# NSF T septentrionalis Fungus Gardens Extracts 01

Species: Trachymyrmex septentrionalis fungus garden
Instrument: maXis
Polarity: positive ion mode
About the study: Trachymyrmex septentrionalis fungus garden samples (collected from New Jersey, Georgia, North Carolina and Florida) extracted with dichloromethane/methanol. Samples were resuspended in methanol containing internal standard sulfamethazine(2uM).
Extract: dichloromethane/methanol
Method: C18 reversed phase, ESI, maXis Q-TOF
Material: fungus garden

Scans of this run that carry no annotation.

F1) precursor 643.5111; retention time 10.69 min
m [5-25%]: 173.138, 177.117, 186.042, 191.102, 209.146, 233.117, 265.188, 361.234, 362.343, 367.227, 395.190, 474.985, 530.219
s [25-60%]: 178.090, 497.380, 498.395, 640.440, 641.527
vs [>60%]: 177.087, 193.118, 337.234, 641.493

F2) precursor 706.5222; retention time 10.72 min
m [5-25%]: 325.315, 355.077, 362.187, 438.286, 453.216, 482.275, 494.338, 520.332, 548.397, 563.519, 581.295, 589.518, 595.399, 615.941, 703.457, 703.513, 703.569, 704.468, 704.510, 704.573
s [25-60%]: 594.398
vs [>60%]: 706.523

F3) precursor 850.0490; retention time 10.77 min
w [<5%]: 281.044, 299.270, 310.277, 312.183, 313.268, 340.345, 360.033, 436.243, 449.487, 454.415, 455.405, 456.425, 523.956, 810.008, 845.799
m [5-25%]: 355.060, 397.430, 451.398, 453.407, 809.008
s [25-60%]: 396.420
vs [>60%]: 807.998

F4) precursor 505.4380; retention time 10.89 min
m [5-25%]: 163.040, 173.134, 191.007, 191.151, 299.259, 313.190, 336.325, 338.184, 338.249, 444.415, 472.450
s [25-60%]: 167.994, 251.047, 284.289, 353.316, 414.365, 457.272, 463.388, 503.350, 503.443
vs [>60%]: 502.448, 503.285

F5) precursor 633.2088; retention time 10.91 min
m [5-25%]: 175.018, 187.114, 243.174, 245.133, 246.142, 259.166, 265.254, 298.033, 299.232, 340.086, 341.088, 355.093, 411.160, 412.156, 467.219, 630.605, 631.477, 633.204
s [25-60%]: 354.100, 396.145, 410.158
vs [>60%]: 466.225

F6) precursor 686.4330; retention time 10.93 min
m [5-25%]: 221.046, 240.058, 327.083, 353.092, 439.203, 453.219, 465.216, 479.233, 480.243, 543.262, 544.255, 557.281, 566.345, 577.364, 592.358, 593.364, 671.404
s [25-60%]: 239.053, 565.345, 591.359, 670.405
vs [>60%]: 669.403

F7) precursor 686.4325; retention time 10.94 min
m [5-25%]: 195.071, 241.067, 327.077, 353.094, 354.099, 453.216, 465.236, 479.245, 543.262, 557.278, 566.344, 567.351, 577.376, 592.365, 671.414
s [25-60%]: 221.046, 439.201, 565.342, 591.356, 670.410
vs [>60%]: 239.054, 669.405

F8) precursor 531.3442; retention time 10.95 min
w [<5%]: 222.037, 250.040, 256.201, 268.020, 269.230, 335.080, 373.278, 391.216, 407.238, 514.493, 528.462
m [5-25%]: 167.989, 168.995, 310.318, 365.359, 372.270, 405.246, 406.242, 434.237
s [25-60%]: 404.244, 433.242
vs [>60%]: 432.238

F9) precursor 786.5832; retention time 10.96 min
w [<5%]: 182.105, 184.071, 209.127, 263.098, 271.108, 299.108, 323.215, 327.284, 327.304, 336.143, 337.163, 351.218, 463.209, 517.485, 551.499, 672.460, 783.599, 784.109
m [5-25%]: 299.255, 674.460, 784.567
vs [>60%]: 786.585

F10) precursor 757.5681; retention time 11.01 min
w [<5%]: 202.980, 215.042, 269.255, 283.260, 301.223, 313.125, 324.924, 351.258, 359.082, 515.381, 516.370, 575.514, 646.428, 703.441, 754.560, 755.518
m [5-25%]: 184.074, 297.284, 298.279, 645.457, 755.569
vs [>60%]: 757.569

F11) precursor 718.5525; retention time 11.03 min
m [5-25%]: 180.077, 215.168, 227.201, 272.109, 273.113, 309.095, 310.092, 365.149, 383.162, 411.262, 421.216, 421.290, 422.209, 526.223, 583.352, 607.473, 621.498, 678.652, 715.538
s [25-60%]: 191.141
vs [>60%]: 215.047, 271.107

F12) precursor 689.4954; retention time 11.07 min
w [<5%]: 203.094, 213.048, 223.052, 234.147, 346.170, 353.241, 439.202, 439.910, 454.209, 575.506, 579.372, 623.006, 633.419, 643.442, 659.427, 686.685
m [5-25%]: 241.076, 431.149, 465.238, 578.371
s [25-60%]: 577.377
vs [>60%]: 689.496

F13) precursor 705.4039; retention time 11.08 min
w [<5%]: 190.123, 191.139, 211.135, 215.040, 271.102, 330.080, 502.249, 520.246, 572.317, 579.357, 626.449, 645.495, 647.653, 648.417, 661.431, 685.433, 691.507, 702.452, 703.386, 703.482
m [5-25%]: 501.260
vs [>60%]: 705.403

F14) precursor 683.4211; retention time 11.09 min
m [5-25%]: 221.041, 275.106, 327.073, 328.083, 363.189, 453.215, 465.218, 467.241, 479.244, 515.314, 557.286, 581.369, 648.325, 663.481, 670.886, 681.533
s [25-60%]: 353.088, 480.240, 579.362
vs [>60%]: 239.060, 605.376, 683.418

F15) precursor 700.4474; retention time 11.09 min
m [5-25%]: 191.143, 271.107, 309.084, 327.078, 353.100, 431.135, 453.217, 454.221, 479.231, 519.365, 558.287, 580.357, 605.368, 606.381, 685.426, 697.125, 697.599
s [25-60%]: 215.046, 557.284, 579.356, 684.424
vs [>60%]: 683.419

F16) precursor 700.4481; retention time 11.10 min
w [<5%]: 309.095, 353.096, 465.215, 607.376
m [5-25%]: 191.146, 215.046, 271.106, 327.072, 354.096, 431.141, 453.219, 479.231, 480.228, 558.283, 580.362, 605.376, 606.386, 685.427
s [25-60%]: 557.279, 579.357, 684.424
vs [>60%]: 683.422

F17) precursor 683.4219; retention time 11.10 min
m [5-25%]: 219.174, 239.047, 278.246, 327.089, 432.137, 454.237, 557.286, 580.358, 585.484, 605.379, 606.371, 665.478
s [25-60%]: 353.098, 384.321, 431.146, 479.243, 558.284, 579.371, 663.473, 681.535
vs [>60%]: 453.218, 683.424

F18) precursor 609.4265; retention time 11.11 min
w [<5%]: 189.156, 190.128, 231.132, 248.216, 257.225, 260.246, 261.999, 284.297, 299.065, 303.239, 309.221, 326.192, 355.072, 413.136, 561.454, 567.338, 572.462, 606.584, 607.411, 607.596
m [5-25%]: 247.208
vs [>60%]: 609.427

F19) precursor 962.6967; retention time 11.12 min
w [<5%]: 189.155, 239.189, 290.258, 377.168, 505.336, 539.234, 853.588, 883.080, 894.563, 899.637, 931.155, 959.525, 959.733, 960.153, 960.571
m [5-25%]: 307.261, 308.264, 309.269, 959.654, 960.659, 961.160
vs [>60%]: 962.696

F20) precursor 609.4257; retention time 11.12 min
w [<5%]: 185.029, 247.206, 248.208, 261.221, 269.130, 277.141, 290.222, 300.234, 336.228, 336.332, 355.073, 359.077, 401.977, 408.277, 415.053, 463.378, 541.472, 547.868, 607.451, 607.510, 607.709
vs [>60%]: 609.429

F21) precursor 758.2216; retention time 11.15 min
m [5-25%]: 221.084, 240.095, 241.090, 301.060, 326.970, 344.975, 357.073, 416.033, 417.038, 430.093, 503.110
s [25-60%]: 225.045, 239.093, 281.050, 300.061, 341.014, 355.073, 360.028, 429.084
vs [>60%]: 299.062, 359.029, 415.037

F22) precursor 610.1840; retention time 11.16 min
m [5-25%]: 221.084, 225.042, 240.095, 267.000, 268.984, 281.052, 286.009, 300.061, 303.022, 344.977, 357.067, 373.080, 400.983, 415.036, 418.992, 419.995, 420.994
s [25-60%]: 239.095, 285.009, 299.062, 356.072
vs [>60%]: 355.070

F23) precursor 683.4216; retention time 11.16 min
m [5-25%]: 231.090, 327.142, 384.326, 385.337, 431.145, 454.228, 480.240, 481.235, 515.317, 551.331, 651.428, 681.425
s [25-60%]: 327.077, 353.091, 558.287, 580.363, 605.372, 606.375
vs [>60%]: 453.222, 479.234, 557.280, 579.359

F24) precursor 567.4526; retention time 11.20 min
w [<5%]: 249.083, 564.549
m [5-25%]: 171.118, 176.022, 232.080, 241.194, 282.276, 310.304, 311.313, 319.192, 327.341, 335.112, 366.218, 376.093, 407.348, 531.522, 549.486, 564.447, 564.469, 565.503
vs [>60%]: 175.018, 231.079

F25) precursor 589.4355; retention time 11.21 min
m [5-25%]: 173.133, 255.229, 284.277, 309.121, 309.154, 310.299, 326.250, 329.241, 364.171, 369.302, 424.325, 449.338, 450.277, 468.304, 572.437, 586.371, 587.105, 587.516, 587.574
vs [>60%]: 283.262, 449.278, 589.430

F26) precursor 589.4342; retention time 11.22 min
w [<5%]: 299.149, 333.999, 468.289, 587.492
m [5-25%]: 193.986, 231.072, 253.060, 255.242, 259.238, 283.260, 305.182, 309.122, 310.302, 319.220, 361.289, 391.192, 450.284, 451.275, 486.416, 587.336
vs [>60%]: 449.276, 589.437

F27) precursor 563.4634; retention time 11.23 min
m [5-25%]: 302.276, 360.358, 379.209, 408.339, 512.513, 523.490, 528.600, 559.590, 560.432, 561.302, 561.345
s [25-60%]: 175.013, 202.080, 315.291, 331.170
vs [>60%]: 231.076, 563.466

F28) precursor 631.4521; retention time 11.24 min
m [5-25%]: 186.960, 209.139, 224.070, 226.039, 281.193, 288.196, 295.162, 303.022, 328.123, 355.072, 356.068, 357.082, 362.192, 380.940, 429.450, 464.432, 544.438, 564.465, 629.404, 629.592
s [25-60%]: 629.454
vs [>60%]: 563.462

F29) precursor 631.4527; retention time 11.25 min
m [5-25%]: 185.954, 217.196, 225.039, 231.080, 262.219, 265.197, 303.022, 305.071, 443.270, 444.247, 449.272, 525.375, 574.417, 581.329, 589.439, 595.466, 620.423, 628.529, 629.585
s [25-60%]: 564.469
vs [>60%]: 563.465, 629.460

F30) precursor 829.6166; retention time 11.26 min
w [<5%]: 173.085, 201.169, 245.116, 277.216, 288.171, 289.256, 309.132, 326.083, 327.008, 435.439, 487.332, 579.357, 582.471, 588.401, 795.393, 798.385, 826.542, 827.998
m [5-25%]: 307.265, 308.266, 827.595
vs [>60%]: 829.617

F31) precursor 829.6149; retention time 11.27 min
w [<5%]: 206.127, 221.137, 228.084, 243.019, 309.266, 327.063, 333.193, 335.333, 395.158, 455.443, 573.470, 575.356, 622.125, 644.525, 701.488, 769.461, 827.594, 827.678, 827.883
m [5-25%]: 307.263, 308.267
vs [>60%]: 829.616

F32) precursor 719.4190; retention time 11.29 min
w [<5%]: 202.140, 263.236, 271.109, 272.123, 290.152, 309.276, 351.362, 426.255, 453.322, 559.288, 563.479, 579.360, 583.428, 625.508, 696.723, 698.569, 699.439, 705.508, 716.714, 717.413, 717.587
vs [>60%]: 719.419

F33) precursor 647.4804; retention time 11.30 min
m [5-25%]: 183.095, 188.074, 189.163, 199.078, 201.158, 203.178, 205.097, 210.063, 223.110, 224.086, 226.092, 233.101, 233.130, 237.129, 239.110, 253.127, 325.278, 443.295
s [25-60%]: 187.075, 227.105, 251.109
vs [>60%]: 225.090

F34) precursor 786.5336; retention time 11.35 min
w [<5%]: 309.263, 370.135, 462.312, 666.322, 783.582, 784.550
m [5-25%]: 495.264, 496.269, 553.329, 608.395, 609.396, 664.463, 665.468
s [25-60%]: 552.334, 663.453
vs [>60%]: 551.328, 607.389

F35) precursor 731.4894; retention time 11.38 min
m [5-25%]: 174.085, 191.142, 195.004, 307.213, 309.274, 322.240, 437.355, 565.471, 581.436, 609.393, 663.434, 720.375, 728.570
s [25-60%]: 551.330, 607.386, 688.441, 727.486, 729.486, 731.491
vs [>60%]: 686.426, 687.436, 728.484

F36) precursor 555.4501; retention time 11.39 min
m [5-25%]: 205.195, 229.029, 261.125, 275.143, 349.411, 355.077, 391.388, 402.276, 402.294, 415.381, 416.298, 525.292, 537.417, 553.335, 553.364, 553.473
s [25-60%]: 225.036, 268.991, 282.283, 401.275, 415.297
vs [>60%]: 555.451

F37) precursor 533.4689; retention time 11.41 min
m [5-25%]: 173.130, 189.161, 254.247, 255.212, 260.227, 264.140, 267.155, 272.992, 274.062, 281.292, 296.287, 307.124, 312.325, 363.207, 366.310, 450.189, 467.439, 487.228, 530.474, 531.342, 531.503
vs [>60%]: 282.281

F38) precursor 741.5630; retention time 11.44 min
w [<5%]: 167.995, 195.123, 212.127, 231.132, 239.155, 255.077, 255.213, 285.008, 298.266, 304.255, 307.260, 321.202, 376.206, 406.178, 480.247, 550.516, 551.511, 591.328, 697.611, 708.710
m [5-25%]: 739.463
vs [>60%]: 741.562

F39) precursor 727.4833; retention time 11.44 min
w [<5%]: 196.093, 215.145, 362.213, 398.378, 473.287, 553.354, 561.486, 566.343, 581.376, 643.308, 655.566, 659.568, 669.583, 686.442, 694.463, 700.466, 707.505, 724.589
m [5-25%]: 685.426, 712.451, 725.396
vs [>60%]: 727.481

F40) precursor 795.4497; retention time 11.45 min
w [<5%]: 175.148, 198.981, 263.156, 316.159, 321.251, 346.256, 483.811, 546.273, 629.434, 662.481, 671.407, 698.435, 703.483, 734.508, 774.439, 779.456, 792.606, 793.054, 793.441
m [5-25%]: 670.411, 793.640
vs [>60%]: 795.451

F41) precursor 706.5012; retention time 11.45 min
m [5-25%]: 193.100, 194.103, 207.122, 450.203, 541.359, 551.317, 589.510, 608.383, 649.458, 671.429, 673.141, 673.514, 703.557
s [25-60%]: 283.260, 359.026, 362.342, 495.266, 580.363, 589.469, 703.521
vs [>60%]: 453.214, 579.353

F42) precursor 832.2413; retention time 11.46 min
w [<5%]: 417.032
m [5-25%]: 221.085, 225.042, 226.042, 239.094, 240.099, 281.053, 285.012, 300.059, 341.016, 356.071, 357.070, 359.029, 360.028, 415.038, 416.034, 429.088, 489.052
s [25-60%]: 299.061
vs [>60%]: 355.069, 829.617, 830.619

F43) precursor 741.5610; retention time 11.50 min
w [<5%]: 195.000, 196.010, 203.059, 213.041, 219.099, 295.101, 340.068, 493.266, 539.323, 574.477, 576.518, 577.384, 618.537, 683.645, 737.494, 738.549
m [5-25%]: 271.272, 394.280, 454.220, 723.690, 739.550
vs [>60%]: 741.564

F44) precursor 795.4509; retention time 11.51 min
w [<5%]: 218.112, 235.130, 265.151, 311.294, 351.091, 432.143, 436.372, 445.286, 496.262, 512.320, 558.294, 671.413, 697.425, 759.579, 774.486, 776.475, 792.668, 793.441, 793.535, 793.630
m [5-25%]: 670.411
vs [>60%]: 795.451

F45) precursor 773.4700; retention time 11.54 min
m [5-25%]: 299.064, 431.137, 439.201, 457.158, 465.221, 543.266, 544.277, 557.285, 558.277, 566.342, 569.278, 591.350, 592.366, 671.413, 695.423, 696.429, 756.460, 771.550, 773.476
s [25-60%]: 565.339, 670.417
vs [>60%]: 669.409

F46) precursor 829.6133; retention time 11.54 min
m [5-25%]: 221.084, 225.010, 225.045, 259.241, 281.055, 284.264, 285.015, 285.180, 299.064, 300.063, 341.012, 356.066, 359.041, 400.989, 430.081, 444.232, 490.068, 707.506
s [25-60%]: 239.097, 355.066, 415.038
vs [>60%]: 829.611

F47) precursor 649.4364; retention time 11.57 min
m [5-25%]: 187.073, 190.067, 251.103, 266.129, 299.150, 317.194, 318.194, 327.070, 360.203, 364.356, 397.155, 398.152, 439.201, 453.221, 454.224, 578.522, 647.437, 647.476
s [25-60%]: 225.088, 524.301, 649.435
vs [>60%]: 523.294

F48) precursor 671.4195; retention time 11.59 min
w [<5%]: 222.084, 276.083, 281.257, 297.127, 299.067, 299.213, 310.320, 330.216, 332.303, 360.190, 482.382, 501.293, 574.344, 586.496, 632.479, 655.511, 667.523, 667.795, 669.652
m [5-25%]: 333.093, 668.567
vs [>60%]: 671.424

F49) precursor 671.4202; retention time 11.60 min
w [<5%]: 173.145, 283.264, 333.093, 335.203, 394.304, 395.141, 456.229, 484.448, 502.370, 527.373, 528.410, 581.355, 651.453, 651.556, 667.772, 668.482, 668.585, 669.561
m [5-25%]: 263.045, 501.304, 523.304
vs [>60%]: 671.421

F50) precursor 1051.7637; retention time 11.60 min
m [5-25%]: 242.144, 264.181, 308.267, 310.282, 346.182, 395.308, 399.349, 411.258, 468.284, 489.233, 563.099, 596.269, 617.521, 701.333, 728.930, 742.164, 783.510, 1047.806, 1049.218
s [25-60%]: 307.260, 309.276
vs [>60%]: 1051.764

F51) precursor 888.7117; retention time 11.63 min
w [<5%]: 281.250, 282.256, 310.282, 886.647
m [5-25%]: 284.266, 308.264, 309.277, 885.648, 888.708
vs [>60%]: 283.262, 307.264

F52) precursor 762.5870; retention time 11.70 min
m [5-25%]: 188.044, 216.984, 235.121, 240.170, 309.157, 351.245, 494.335, 510.306, 535.329, 593.344, 606.457, 650.460, 650.493, 651.459, 653.466, 676.373, 705.493, 707.649, 708.640, 759.597
s [25-60%]: 706.633
vs [>60%]: 762.591

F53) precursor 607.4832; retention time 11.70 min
m [5-25%]: 187.016, 216.051, 232.106, 235.151, 269.218, 272.110, 280.202, 303.020, 326.292, 327.173, 349.192, 351.138, 351.302, 352.248, 524.469, 528.383, 604.409, 604.446, 604.646, 605.535
s [25-60%]: 271.109
vs [>60%]: 215.044

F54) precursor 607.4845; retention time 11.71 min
w [<5%]: 281.077, 313.254, 317.263, 320.225, 331.157, 488.408, 525.375, 528.242
m [5-25%]: 181.110, 187.146, 215.108, 216.052, 272.112, 289.118, 324.321, 364.193, 403.107, 411.279, 605.394, 605.509
vs [>60%]: 215.048, 271.109

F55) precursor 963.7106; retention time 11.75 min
m [5-25%]: 222.114, 308.270, 309.281, 310.279, 311.280, 341.293, 362.127, 368.279, 644.503, 711.455, 742.584, 750.016, 891.734, 898.514, 959.766, 960.552, 960.705, 960.809, 961.122, 961.712
s [25-60%]: 307.263
vs [>60%]: 963.705

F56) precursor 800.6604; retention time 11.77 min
w [<5%]: 184.069, 309.122, 431.136, 455.242, 579.362, 580.350, 605.379, 734.690, 751.994
m [5-25%]: 281.246, 284.267, 285.264, 308.269, 309.278, 557.286, 684.416, 709.434, 787.486, 788.496
s [25-60%]: 683.419
vs [>60%]: 283.264, 307.264

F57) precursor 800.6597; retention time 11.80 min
w [<5%]: 281.255, 297.210, 310.272, 311.304, 393.265, 415.352, 579.371, 661.342
m [5-25%]: 284.262, 308.264, 557.290, 583.296, 684.424, 709.432, 710.444
s [25-60%]: 683.420, 787.486
vs [>60%]: 283.264, 307.263

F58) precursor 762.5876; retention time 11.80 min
w [<5%]: 309.189, 375.269, 492.323, 494.348, 575.515, 579.370, 593.373, 605.443, 607.479, 623.659, 653.469, 719.038, 759.548, 759.592
m [5-25%]: 474.319, 521.317, 538.340, 606.467, 651.465, 652.465
s [25-60%]: 650.463
vs [>60%]: 762.582

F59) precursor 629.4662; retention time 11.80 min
w [<5%]: 201.028, 203.134, 233.121, 272.116, 285.010, 333.203, 335.180, 377.347, 434.260, 491.316, 539.375, 626.507
m [5-25%]: 216.047, 223.066, 312.109, 349.151, 355.074, 433.255, 490.315, 627.578
s [25-60%]: 489.312
vs [>60%]: 629.467

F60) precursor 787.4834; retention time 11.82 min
m [5-25%]: 374.293, 425.368, 431.146, 453.212, 579.365, 580.351, 583.286, 662.352, 685.411, 709.486, 710.456, 727.473, 784.481, 784.591, 785.502, 787.479
s [25-60%]: 557.276, 558.284, 684.414, 709.440, 785.575
vs [>60%]: 683.420

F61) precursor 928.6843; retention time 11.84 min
w [<5%]: 248.165, 251.054, 301.051, 356.157, 361.168, 381.168, 409.282, 565.258, 596.950, 756.528, 811.500, 869.664, 924.686, 925.716, 926.605
m [5-25%]: 355.073, 363.158, 380.171, 809.462, 868.657, 926.672
vs [>60%]: 928.686

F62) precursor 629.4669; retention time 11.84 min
m [5-25%]: 167.093, 207.032, 226.070, 241.076, 265.179, 267.002, 269.005, 281.129, 310.312, 321.151, 342.023, 349.152, 355.068, 396.246, 434.251, 490.313, 493.331, 574.504, 621.426, 626.550
vs [>60%]: 489.307, 629.469

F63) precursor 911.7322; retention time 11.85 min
w [<5%]: 271.243, 277.156, 489.055, 655.520, 710.449, 788.539, 908.682
m [5-25%]: 284.277, 310.283, 311.106, 371.240, 613.473, 683.425, 787.477, 853.579, 907.690, 909.567, 910.082
s [25-60%]: 909.704
vs [>60%]: 307.261, 309.278, 911.733
